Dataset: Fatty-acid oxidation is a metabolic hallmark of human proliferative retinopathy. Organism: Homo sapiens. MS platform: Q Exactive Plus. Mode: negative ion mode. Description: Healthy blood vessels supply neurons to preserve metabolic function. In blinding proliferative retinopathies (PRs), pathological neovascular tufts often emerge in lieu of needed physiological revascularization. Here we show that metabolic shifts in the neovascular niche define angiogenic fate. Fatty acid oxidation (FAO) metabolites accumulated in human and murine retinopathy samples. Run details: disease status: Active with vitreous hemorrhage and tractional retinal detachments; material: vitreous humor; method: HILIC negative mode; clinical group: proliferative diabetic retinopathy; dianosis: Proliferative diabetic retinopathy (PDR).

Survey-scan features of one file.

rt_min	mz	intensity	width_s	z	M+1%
4.75	182.028	4.5e5	3	-	-
4.75	112.015	3.7e5	2	-	-
4.75	311.071	3.7e5	3	-	-
4.75	96.020	3.3e5	2	-	-
4.75	249.038	2.1e5	4	-	-
4.75	514.303	1.8e5	7	-	-
4.76	128.047	6.4e5	2	-	-
4.76	171.053	6.2e5	2	-	-
4.76	247.041	4.9e5	5	-	-
4.76	174.962	1.8e5	6	-	-
4.76	135.030	1.4e6	2	-	-
4.76	119.035	4.2e5	5	-	-
4.76	85.029	3.9e5	3	-	-
4.76	234.026	3.1e5	3	-	-
4.76	111.009	3.0e5	3	-	-
4.76	208.935	1.7e5	2	-	-
4.76	174.041	1.4e5	6	-	-
4.76	105.019	4.2e5	4	-	-
4.76	83.014	2.5e5	4	-	-
4.76	193.036	1.7e5	4	-	-
4.76	174.056	1.6e5	3	-	-
4.76	130.066	1.3e5	4	-	-
4.77	163.025	5.3e5	4	-	-
4.77	286.974	1.8e5	3	-	-
4.77	292.946	1.5e5	4	-	-
4.77	135.030	1.1e6	2	-	-
4.77	71.014	6.8e5	4	-	-
4.77	246.981	5.5e5	5	-	-
4.77	103.004	3.9e5	4	-	-
4.77	99.971	3.2e5	2	-	-
4.77	328.985	2.7e5	3	-	-
4.77	204.971	2.2e5	5	-	-
4.77	73.029	2.1e5	3	-	-
4.77	75.009	1.7e5	3	-	-
4.77	158.993	1.3e5	2	-	-
4.78	156.997	1.0e6	3	-	-
4.78	232.925	7.8e5	5	-	-
4.78	176.984	6.7e5	86	-	-
4.78	78.966	5.7e5	3	-	-
4.78	156.943	4.1e5	3	-	-
4.78	178.945	3.3e5	2	-	-
4.78	192.023	2.7e5	4	-	-
4.78	233.924	1.6e5	4	-	-
4.78	198.990	1.5e5	4	-	-
4.78	181.009	1.5e6	48	1	6
4.78	255.016	5.6e5	3	-	-
4.78	175.953	5.5e5	3	1	15
4.78	111.020	4.4e5	3	-	-
4.78	110.992	4.4e5	3	-	-
4.78	122.022	3.3e5	8	-	-
4.78	190.965	3.0e5	2	-	-
4.78	117.019	2.3e5	4	-	-
4.78	100.969	1.9e5	2	-	-
4.78	251.052	1.4e5	4	-	-
4.79	287.052	5.1e5	3	-	-
4.79	97.976	3.4e5	3	-	-
4.79	95.980	2.1e5	9	-	-
4.79	234.921	1.4e5	3	-	-
4.79	142.999	1.4e6	3	1	7
4.79	287.043	4.7e5	3	-	-
4.79	154.999	4.1e5	3	-	-
4.79	189.969	2.0e5	3	-	-
4.79	88.012	1.3e5	4	-	-
4.80	246.940	2.6e5	7	-	-
4.80	227.076	1.5e5	2	-	-
4.80	90.986	2.5e5	23	-	-
4.80	299.081	2.0e5	3	-	-
4.80	142.023	1.6e5	2	-	-
4.81	151.026	1.3e6	4	-	-
4.81	301.096	3.1e5	5	-	-
4.81	267.036	3.1e5	21	-	-
4.81	116.027	1.7e5	19	-	-
4.83	108.996	1.4e6	2	-	-
4.83	119.017	1.2e6	3	-	-
4.83	253.075	6.1e5	21	-	-
4.83	117.001	3.7e5	12	-	-
4.83	71.014	2.7e5	2	-	-
4.83	209.004	1.9e5	7	-	-
4.83	287.098	1.4e5	3	-	-
4.83	218.007	1.3e5	1	-	-
4.83	195.058	1.3e5	2	-	-
4.83	492.286	2.2e5	12	-	-
4.83	414.255	2.0e5	11	-	-
4.83	450.276	1.8e5	7	-	-
4.84	469.289	1.5e5	10	-	-
4.84	537.343	5.6e5	16	1	37
4.84	451.307	2.0e5	10	-	-
4.84	420.265	2.0e5	8	-	-
4.84	83.036	1.4e5	3	-	-
4.84	450.323	1.4e5	1	-	-
4.84	377.223	1.3e5	1	-	-
4.85	407.281	1.7e6	13	-	-
4.85	257.070	4.9e5	12	-	-
4.85	192.070	4.5e5	16	-	-
4.85	365.223	4.3e5	13	-	-
4.85	299.117	3.5e5	15	-	-
4.85	463.307	3.3e5	11	-	-
4.85	205.054	2.8e5	20	-	-
4.85	475.307	2.6e5	10	-	-
4.85	599.381	2.3e5	7	-	-
